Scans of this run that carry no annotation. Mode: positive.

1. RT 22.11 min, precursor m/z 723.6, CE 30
59.7|26, 63.1|34, 63.1|29, 65.6|26, 68.4|27, 69.9|27, 71.3|25, 74.4|27, 84.8|26, 95.0|27, 108.0|27, 108.0|26, 133.2|28, 221.3|81, 221.3|100, 243.4|27, 280.2|26, 301.5|48, 316.1|35, 417.5|28, 435.0|31, 599.1|29

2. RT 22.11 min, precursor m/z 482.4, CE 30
55.6|19, 63.1|19, 63.1|24, 64.5|19, 71.2|22, 74.2|25, 77.4|18, 87.6|23, 102.1|21, 116.8|20, 124.0|21, 126.9|24, 151.2|20, 192.1|21, 222.6|100, 226.0|20, 227.7|19, 235.8|23, 279.1|22, 310.0|23, 315.9|25, 387.6|27

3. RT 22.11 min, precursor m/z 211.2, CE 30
53.5|84, 54.6|84, 56.6|100, 63.4|77, 63.4|93, 63.4|81, 63.4|99, 63.5|88, 63.5|82, 66.1|97, 68.7|86, 68.8|98, 78.0|99, 78.0|82, 78.3|76, 81.0|91, 84.2|89, 133.9|82, 143.9|87, 171.4|86, 179.3|77, 205.0|88

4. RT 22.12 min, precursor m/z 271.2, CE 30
55.5|30, 63.0|40, 65.5|30, 65.5|36, 65.5|28, 71.1|35, 74.1|31, 77.4|33, 79.2|34, 91.1|35, 96.4|32, 146.6|37, 224.3|100

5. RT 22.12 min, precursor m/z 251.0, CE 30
56.6|28, 58.1|30, 60.4|29, 61.9|33, 62.9|29, 66.3|30, 71.0|31, 73.8|30, 77.4|31, 84.5|30, 88.5|29, 102.1|39, 104.7|31, 110.6|33, 133.5|39, 136.7|34, 150.2|32, 169.8|32, 178.6|32, 224.4|28, 224.5|100

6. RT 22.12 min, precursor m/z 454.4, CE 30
50.3|17, 57.0|18, 61.1|22, 63.5|22, 64.1|20, 66.0|22, 68.8|20, 68.8|20, 68.8|20, 80.7|17, 90.3|18, 93.5|19, 123.0|18, 177.3|20, 221.5|100, 261.5|20, 301.5|29, 332.1|19, 372.7|22

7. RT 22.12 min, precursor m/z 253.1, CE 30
57.0|62, 58.5|63, 62.9|73, 63.0|89, 63.1|67, 63.1|89, 63.1|72, 65.6|80, 65.6|64, 66.4|70, 68.4|67, 73.9|64, 77.5|85, 81.7|72, 88.6|83, 88.7|100, 102.1|79, 104.9|63, 109.6|69, 113.8|69, 125.3|62, 177.6|69

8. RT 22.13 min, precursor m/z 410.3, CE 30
50.2|26, 60.6|28, 88.6|33, 104.7|31, 111.4|32, 116.5|26, 210.7|28, 224.5|26, 242.2|30, 279.3|28, 301.5|100, 303.6|32, 341.0|36

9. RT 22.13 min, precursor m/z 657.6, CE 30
63.0|48, 63.0|48, 63.1|46, 64.6|45, 65.5|56, 65.5|49, 65.6|48, 78.6|45, 80.8|48, 97.9|48, 120.9|45, 131.7|46, 136.5|50, 182.0|49, 199.8|47, 215.8|48, 229.6|46, 258.4|44, 301.5|100, 310.4|47, 355.8|48

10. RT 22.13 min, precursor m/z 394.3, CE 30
50.4|19, 57.5|24, 65.5|29, 68.2|39, 68.2|26, 68.5|25, 71.1|30, 74.1|27, 77.4|25, 120.8|23, 127.0|20, 162.7|21, 165.8|24, 181.9|23, 207.9|23, 223.1|100, 301.5|28, 338.5|22, 344.7|22

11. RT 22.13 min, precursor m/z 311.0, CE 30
53.8|44, 56.6|39, 62.6|43, 65.4|44, 65.4|50, 65.5|41, 71.0|50, 74.2|51, 75.2|43, 80.7|49, 85.1|43, 115.8|50, 117.4|39, 126.3|49, 157.2|48, 186.1|39, 225.5|100, 249.7|46

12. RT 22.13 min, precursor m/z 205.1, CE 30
50.3|83, 52.0|78, 53.3|89, 58.2|77, 58.5|87, 62.9|87, 62.9|88, 62.9|90, 64.2|78, 65.4|80, 67.9|100, 71.9|81, 77.3|92, 81.6|79, 92.1|80, 102.7|93, 139.0|87, 147.8|83, 183.4|80

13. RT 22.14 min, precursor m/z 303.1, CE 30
50.9|26, 55.8|31, 57.5|29, 61.0|39, 61.8|28, 63.5|31, 63.5|30, 66.1|32, 68.9|27, 75.0|26, 78.2|25, 79.2|27, 83.9|27, 91.8|26, 101.3|30, 125.2|26, 138.0|29, 223.2|100, 228.7|30, 294.6|26, 296.5|36, 301.5|42

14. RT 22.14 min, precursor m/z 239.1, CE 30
50.7|33, 51.8|35, 56.0|37, 62.9|36, 65.5|31, 65.5|49, 67.6|35, 68.0|32, 68.2|39, 71.1|36, 77.3|28, 77.4|31, 79.4|29, 98.3|33, 194.1|36, 205.4|30, 223.2|100

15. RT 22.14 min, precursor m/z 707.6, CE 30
57.8|34, 60.3|33, 71.1|38, 74.2|34, 80.8|38, 81.3|35, 84.6|37, 90.5|38, 94.1|34, 94.3|34, 96.2|35, 100.8|35, 102.1|34, 107.1|35, 135.0|35, 136.9|35, 222.7|100, 222.7|60, 453.9|38, 572.4|35, 624.8|34, 636.3|45

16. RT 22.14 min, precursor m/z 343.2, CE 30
62.9|26, 68.1|31, 71.1|31, 119.6|26, 145.6|30, 151.1|25, 154.6|26, 164.6|29, 186.9|28, 202.1|27, 236.6|29, 245.7|27, 301.5|100, 340.7|29

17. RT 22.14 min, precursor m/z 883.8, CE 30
65.4|42, 65.9|46, 68.7|38, 68.8|41, 68.8|42, 68.8|56, 71.7|44, 102.1|52, 114.3|43, 126.8|49, 151.6|48, 207.5|41, 241.6|45, 247.1|52, 288.9|48, 301.5|70, 301.5|100, 318.7|43, 341.3|41, 388.8|55

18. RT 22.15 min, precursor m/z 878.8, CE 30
63.1|38, 63.8|35, 65.7|32, 68.4|37, 68.4|43, 74.4|36, 74.8|34, 101.5|38, 110.5|34, 151.9|39, 223.9|100, 236.6|40, 305.7|36, 309.9|37, 344.5|36, 442.0|42, 492.6|39, 828.4|40, 844.9|49

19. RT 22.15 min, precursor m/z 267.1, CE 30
54.9|36, 55.9|45, 63.0|46, 66.0|35, 66.5|34, 68.5|47, 71.1|50, 71.2|44, 77.5|38, 86.5|46, 89.6|38, 94.1|35, 94.8|37, 119.6|39, 148.5|45, 160.3|42, 205.6|45, 211.1|45, 224.9|100

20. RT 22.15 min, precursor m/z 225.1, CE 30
59.2|92, 63.0|86, 63.1|95, 63.5|87, 65.6|84, 66.1|80, 68.8|93, 77.5|81, 83.0|88, 94.3|89, 109.1|81, 154.3|92, 163.1|88, 171.0|100, 185.5|84, 210.5|94

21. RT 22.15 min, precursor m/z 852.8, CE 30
61.3|29, 62.7|28, 65.6|34, 68.3|35, 68.3|31, 68.4|28, 71.2|30, 71.2|37, 77.4|33, 113.4|32, 148.8|30, 214.0|36, 222.9|57, 222.9|100, 252.4|31, 400.0|36, 535.7|32, 574.1|33

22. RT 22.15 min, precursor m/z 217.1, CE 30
62.4|73, 63.1|74, 71.3|73, 91.1|95, 92.3|89, 99.5|78, 101.4|100, 104.0|78, 107.2|79, 183.1|75, 200.1|87

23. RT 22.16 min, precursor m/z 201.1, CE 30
58.7|75, 61.3|67, 62.9|85, 62.9|81, 62.9|92, 65.1|68, 65.4|82, 65.5|77, 68.1|74, 74.0|89, 77.4|86, 85.4|75, 121.4|81, 122.3|67, 135.7|74, 168.8|77, 196.1|100

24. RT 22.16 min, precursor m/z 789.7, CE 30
58.5|34, 61.2|34, 62.9|34, 65.5|52, 68.1|37, 71.1|39, 72.1|34, 74.0|40, 77.3|33, 83.1|45, 84.5|36, 95.7|33, 111.0|37, 161.3|38, 191.7|39, 199.6|43, 205.0|35, 221.0|36, 291.1|37, 301.5|100, 389.2|39, 730.2|50

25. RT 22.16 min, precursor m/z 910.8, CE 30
63.4|33, 63.4|31, 71.6|26, 71.6|26, 77.9|35, 95.4|27, 147.2|27, 156.5|27, 168.4|30, 194.6|30, 226.2|29, 237.4|35, 252.0|26, 260.9|29, 261.4|36, 285.5|35, 301.5|100, 395.4|28, 412.7|29, 441.1|31, 836.7|37, 906.1|30

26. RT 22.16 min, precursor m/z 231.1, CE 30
50.9|30, 52.2|33, 57.0|31, 61.2|39, 62.9|37, 63.0|34, 64.7|32, 112.9|34, 113.6|37, 119.4|42, 120.2|39, 153.1|34, 211.5|33, 224.8|100

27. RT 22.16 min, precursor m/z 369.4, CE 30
68.1|30, 71.0|28, 76.0|26, 80.8|28, 83.4|25, 151.0|24, 152.1|32, 159.9|26, 241.8|30, 295.5|30, 301.5|100

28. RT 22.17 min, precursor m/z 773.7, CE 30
54.0|39, 60.4|37, 62.9|37, 63.4|42, 65.3|40, 68.1|52, 70.8|39, 74.0|47, 74.0|41, 77.2|44, 77.2|46, 77.3|40, 79.0|41, 126.2|41, 225.1|100, 245.0|42, 260.3|40, 289.1|44, 323.7|39, 337.3|37, 348.9|51, 510.0|51

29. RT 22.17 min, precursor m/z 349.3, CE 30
50.5|41, 62.9|47, 62.9|49, 68.2|49, 68.2|50, 73.4|42, 74.1|62, 74.1|51, 97.4|45, 101.5|44, 110.6|54, 121.2|45, 135.5|45, 139.4|42, 152.8|45, 170.0|49, 177.3|51, 224.8|100, 224.8|85, 250.2|55, 291.2|45, 295.3|51

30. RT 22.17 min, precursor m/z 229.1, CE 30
51.0|24, 51.3|28, 59.3|27, 61.5|25, 65.5|25, 67.1|28, 68.2|37, 77.4|31, 80.1|26, 80.9|33, 84.6|28, 84.6|30, 84.6|37, 91.1|28, 93.6|27, 103.2|31, 107.9|30, 109.0|25, 126.5|28, 221.8|100

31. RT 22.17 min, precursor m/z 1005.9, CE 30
71.6|30, 76.1|31, 85.3|27, 97.1|31, 115.2|26, 116.2|28, 131.1|31, 142.5|25, 151.9|26, 164.7|26, 239.1|29, 301.5|100, 301.5|46, 522.6|30, 703.3|32, 855.2|35, 862.1|34

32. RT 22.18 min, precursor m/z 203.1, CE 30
62.3|73, 62.5|78, 62.5|86, 64.9|100, 65.0|75, 65.0|75, 67.6|84, 67.7|77, 67.8|83, 67.8|98, 70.6|82, 73.8|79, 83.9|78, 84.0|92, 84.0|90, 101.7|100, 102.1|90, 109.2|82, 127.5|76, 142.4|78, 175.8|77, 185.4|83

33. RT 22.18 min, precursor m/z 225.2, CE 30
58.1|28, 60.2|25, 64.2|25, 70.7|27, 81.7|31, 83.8|25, 91.1|29, 189.1|26, 222.2|58, 222.2|100

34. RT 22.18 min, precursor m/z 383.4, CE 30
57.8|32, 58.0|43, 62.6|33, 62.6|36, 66.4|28, 67.8|31, 76.9|34, 82.2|34, 93.5|32, 97.5|32, 102.1|32, 110.1|31, 117.4|30, 117.8|28, 121.4|29, 133.6|32, 140.8|30, 206.6|36, 301.5|100, 362.0|34

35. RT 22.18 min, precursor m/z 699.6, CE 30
51.3|47, 54.5|46, 58.5|40, 59.1|41, 60.8|49, 63.2|53, 64.9|45, 68.6|43, 75.4|41, 107.5|45, 113.2|48, 135.1|46, 153.6|47, 158.2|45, 298.1|45, 301.5|70, 301.5|100, 352.5|42, 553.7|49, 643.4|43, 678.5|55

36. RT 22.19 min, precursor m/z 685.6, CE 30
62.9|23, 62.9|22, 62.9|20, 62.9|19, 62.9|19, 65.5|20, 65.5|23, 71.0|19, 71.0|21, 79.6|21, 97.3|19, 101.1|19, 103.0|21, 115.3|28, 131.2|19, 163.8|20, 178.6|23, 197.8|19, 222.2|22, 222.4|100, 301.5|18, 487.2|20

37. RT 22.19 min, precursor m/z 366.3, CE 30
51.4|21, 60.0|25, 60.5|23, 60.5|24, 65.4|24, 68.1|31, 68.2|26, 68.2|22, 68.2|26, 74.1|30, 76.9|21, 82.5|22, 105.8|21, 107.6|22, 114.7|22, 140.0|23, 156.7|22, 185.5|26, 301.5|100, 326.1|24

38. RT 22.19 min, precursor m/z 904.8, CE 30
62.9|45, 62.9|47, 65.5|46, 68.1|43, 68.1|44, 68.2|60, 71.0|52, 75.7|45, 79.2|51, 92.7|47, 106.4|46, 145.4|43, 225.6|100, 237.1|50, 256.3|54, 374.8|46, 384.3|55, 387.7|50, 528.2|46, 541.4|51, 594.9|53, 876.6|48

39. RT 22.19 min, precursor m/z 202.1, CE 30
52.5|73, 53.1|78, 63.5|85, 65.5|97, 84.4|79, 98.7|100, 104.4|78, 162.6|90

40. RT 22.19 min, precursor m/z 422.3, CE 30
52.2|26, 69.6|25, 77.6|22, 85.9|24, 94.4|26, 100.4|21, 142.2|23, 155.1|25, 221.8|54, 221.8|100, 224.6|23, 241.1|22, 301.5|33

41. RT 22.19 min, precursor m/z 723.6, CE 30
53.6|34, 55.2|34, 55.7|35, 68.3|43, 68.3|33, 71.1|35, 74.2|44, 75.1|36, 94.7|38, 108.2|36, 132.3|36, 221.6|34, 224.4|52, 224.4|100, 262.0|39, 298.0|32, 301.5|62, 338.4|43, 381.5|33, 419.1|37, 422.3|38, 536.5|41

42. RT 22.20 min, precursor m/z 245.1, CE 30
53.9|81, 55.1|82, 63.1|91, 77.5|86, 106.3|81, 108.5|90, 116.0|89, 124.8|85, 130.7|92, 177.7|100, 186.7|82

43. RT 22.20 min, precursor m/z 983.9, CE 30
71.0|26, 71.1|27, 73.7|23, 83.3|28, 93.7|23, 107.7|24, 107.8|29, 115.1|27, 160.7|27, 199.2|26, 222.7|100, 301.5|30, 409.1|30, 457.7|31, 615.7|29

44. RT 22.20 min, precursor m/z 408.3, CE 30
61.0|23, 61.1|25, 63.6|23, 66.1|24, 66.8|24, 68.7|25, 68.9|27, 68.9|26, 71.6|24, 72.7|23, 78.0|25, 81.2|24, 93.5|23, 93.8|27, 97.5|22, 101.7|22, 117.5|22, 143.0|23, 221.9|100, 221.9|38, 303.0|25, 396.0|28

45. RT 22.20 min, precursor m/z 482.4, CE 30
51.7|20, 65.6|20, 71.2|25, 72.2|21, 91.2|28, 110.5|25, 125.3|21, 181.3|26, 209.7|22, 222.2|26, 222.6|100, 284.8|25, 412.2|26

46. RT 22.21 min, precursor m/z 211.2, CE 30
61.0|80, 66.0|74, 66.0|63, 66.0|100, 71.6|72, 72.3|79, 74.7|69, 81.6|69, 90.1|66, 91.1|89, 105.2|75, 113.5|89, 115.9|79, 134.6|90, 160.8|71

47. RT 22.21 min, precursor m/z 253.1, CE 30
51.4|37, 54.4|36, 60.2|40, 65.1|39, 65.5|41, 71.0|46, 71.9|46, 79.4|40, 88.7|52, 99.7|49, 103.8|42, 119.6|51, 120.2|47, 141.9|40, 143.4|40, 181.5|42, 201.9|45, 223.8|100, 224.5|48

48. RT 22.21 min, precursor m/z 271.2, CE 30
51.2|45, 57.5|46, 62.5|43, 65.5|52, 71.1|56, 72.6|47, 87.3|46, 92.9|44, 92.9|45, 97.7|44, 98.6|44, 107.8|44, 121.5|57, 141.9|48, 158.9|50, 199.6|44, 221.0|47, 224.3|100, 224.3|60, 235.4|45, 239.3|52

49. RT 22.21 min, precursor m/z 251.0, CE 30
65.5|45, 68.1|42, 71.0|42, 71.0|47, 77.3|55, 79.5|46, 80.8|44, 123.5|42, 183.4|47, 189.7|41, 224.5|100, 224.6|80, 251.0|40

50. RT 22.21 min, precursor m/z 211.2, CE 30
52.2|73, 57.4|74, 58.8|82, 62.4|83, 63.5|97, 66.0|87, 66.4|83, 68.7|100, 81.4|80, 97.0|79, 110.7|84, 149.3|89, 151.5|76, 179.7|71

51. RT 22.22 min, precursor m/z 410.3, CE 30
60.5|40, 60.5|36, 62.8|36, 62.9|38, 65.4|44, 68.1|43, 68.1|45, 74.0|39, 87.9|35, 102.7|35, 123.9|37, 127.2|49, 151.3|38, 165.9|35, 213.0|42, 214.2|45, 244.7|46, 261.7|36, 301.5|67, 301.5|100, 384.9|35, 395.5|38

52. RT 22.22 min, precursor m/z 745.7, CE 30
59.2|25, 59.9|27, 62.8|26, 74.1|34, 74.1|29, 77.3|31, 80.0|27, 80.7|30, 84.3|32, 114.6|27, 120.8|28, 129.8|33, 155.1|28, 195.2|30, 224.2|100, 261.5|28, 501.2|34, 602.3|35

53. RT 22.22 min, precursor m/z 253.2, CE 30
51.0|62, 51.8|66, 60.1|62, 62.9|88, 65.4|100, 65.4|79, 65.4|62, 65.4|66, 68.0|71, 68.0|69, 70.9|77, 71.0|97, 74.0|62, 80.6|66, 88.3|62, 110.2|64, 154.3|63, 196.9|65

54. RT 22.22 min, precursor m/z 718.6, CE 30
51.5|30, 54.0|31, 59.1|27, 59.1|28, 63.4|34, 65.3|36, 72.2|30, 77.9|29, 78.0|31, 103.0|36, 115.1|29, 133.7|29, 301.5|100, 412.1|38, 430.6|34, 450.4|32, 630.0|36

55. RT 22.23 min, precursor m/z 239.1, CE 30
55.0|30, 61.2|30, 62.7|26, 63.2|27, 65.6|31, 68.3|34, 88.7|27, 103.6|29, 222.1|100, 222.1|60, 234.3|33

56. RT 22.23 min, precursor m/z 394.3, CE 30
60.5|49, 62.9|54, 65.5|61, 65.5|47, 65.5|58, 74.1|54, 74.1|47, 77.3|63, 82.8|52, 115.6|51, 131.2|60, 140.0|47, 141.0|51, 150.3|54, 164.1|72, 201.2|51, 225.5|100, 228.0|64, 230.9|57, 327.8|59, 338.0|59, 392.0|50

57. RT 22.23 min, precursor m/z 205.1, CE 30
55.1|69, 57.5|70, 60.6|96, 61.0|73, 62.9|78, 63.0|83, 68.2|76, 68.2|81, 71.1|90, 71.8|100, 74.1|85, 74.1|95, 77.4|77, 78.7|88, 86.4|86, 88.4|85, 97.4|72, 119.6|79, 150.5|85, 191.5|83, 197.5|77

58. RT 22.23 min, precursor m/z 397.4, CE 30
56.2|46, 62.4|46, 65.4|46, 65.4|49, 65.5|45, 65.9|44, 68.2|53, 70.3|48, 70.9|47, 75.4|51, 77.3|54, 85.1|56, 87.6|48, 92.6|65, 216.6|47, 223.1|100, 223.1|85, 266.4|54, 301.5|81, 301.6|51, 325.2|64, 341.4|49

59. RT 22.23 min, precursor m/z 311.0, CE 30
50.7|32, 52.1|32, 53.4|31, 59.0|29, 61.1|34, 63.5|35, 71.7|35, 76.1|44, 103.2|36, 116.4|36, 145.5|33, 166.9|38, 172.7|33, 223.1|52, 223.1|100

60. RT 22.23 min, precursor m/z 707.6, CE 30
63.0|31, 63.6|24, 65.5|23, 65.6|24, 66.3|20, 67.0|23, 68.2|24, 68.3|22, 74.1|27, 74.1|24, 80.9|26, 88.2|25, 101.3|22, 102.6|23, 105.5|22, 113.5|26, 166.3|25, 223.2|100, 301.5|34, 326.8|25, 435.4|24, 519.9|26

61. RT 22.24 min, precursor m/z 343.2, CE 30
55.7|37, 58.4|32, 62.9|34, 65.4|37, 65.4|35, 66.6|33, 68.1|37, 71.4|38, 74.1|31, 79.0|38, 81.7|36, 81.7|37, 84.5|39, 93.9|35, 108.1|34, 108.2|35, 112.9|35, 139.6|33, 158.2|38, 162.5|31, 199.1|37, 301.5|100

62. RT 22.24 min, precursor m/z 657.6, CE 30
52.0|43, 52.7|43, 54.0|41, 59.4|41, 62.9|43, 65.5|48, 74.0|43, 78.6|48, 84.6|44, 86.9|57, 101.4|47, 136.5|43, 137.3|56, 152.8|45, 156.2|44, 168.0|43, 179.5|50, 258.6|41, 272.3|41, 301.5|100, 401.7|45, 471.4|47

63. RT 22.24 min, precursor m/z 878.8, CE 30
63.4|69, 63.5|51, 65.9|49, 70.7|55, 76.9|49, 77.9|47, 78.1|49, 94.8|51, 103.0|52, 133.0|50, 173.6|64, 224.3|62, 235.7|52, 249.2|59, 259.0|53, 301.5|100, 301.5|75, 337.6|52, 412.6|66, 426.1|53, 606.7|54, 785.1|54

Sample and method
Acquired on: Thermo Q Exactive HF-X Orbitrap
Preparation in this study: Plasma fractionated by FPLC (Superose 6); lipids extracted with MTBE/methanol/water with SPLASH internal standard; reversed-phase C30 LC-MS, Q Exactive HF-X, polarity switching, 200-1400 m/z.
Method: reversed phase C30, polarity switching
Run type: pooled QC
Sample: chromatography: Reversed phase; Thermo Accucore C30 (150 x 2.1 mm, 2.6 µm); material: Blood (plasma); sec fraction: QC Pool
Data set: Lipidomics characterization from plasma VLDL fractions isolated from human PNPLA3 wild type and human PNPLA3(I148M) knock in mice.
Accession: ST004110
